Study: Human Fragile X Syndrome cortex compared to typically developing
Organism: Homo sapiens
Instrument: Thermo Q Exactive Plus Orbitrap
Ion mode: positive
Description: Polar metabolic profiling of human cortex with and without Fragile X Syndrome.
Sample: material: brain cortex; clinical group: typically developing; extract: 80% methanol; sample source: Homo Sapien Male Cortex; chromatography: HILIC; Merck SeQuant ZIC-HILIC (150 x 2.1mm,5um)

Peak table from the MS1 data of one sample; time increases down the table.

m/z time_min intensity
282.112 2.69 1.3e5
129.048 2.69 9.9e4
212.106 2.69 7.2e4
167.082 2.69 6.0e4
186.185 2.69 5.5e4
253.216 2.69 4.8e4
136.087 2.69 4.3e4
286.176 2.69 3.7e4
139.123 2.72 6.3e5
279.093 2.72 5.6e5
103.956 2.72 4.0e5
183.186 2.72 3.1e5
168.069 2.72 2.5e5
243.185 2.72 2.2e5
131.064 2.72 2.0e5
115.087 2.72 1.9e5
200.201 2.72 1.9e5
73.077 2.72 1.9e5
99.092 2.72 1.6e5
156.042 2.72 1.3e5
198.128 2.72 1.2e5
264.268 2.72 1.1e5
127.087 2.72 1.1e5
153.139 2.72 1.1e5
143.081 2.72 1.1e5
137.107 2.72 1.1e5
200.143 2.72 1.1e5
182.190 2.72 1.1e5
133.076 2.72 1.1e5
237.196 2.72 9.6e4
292.300 2.72 8.9e4
107.071 2.72 8.7e4
531.533 2.72 8.7e4
127.123 2.72 8.5e4
229.170 2.72 8.2e4
168.066 2.72 7.6e4
129.139 2.72 6.7e4
115.063 2.72 6.6e4
202.123 2.72 6.2e4
176.020 2.72 6.2e4
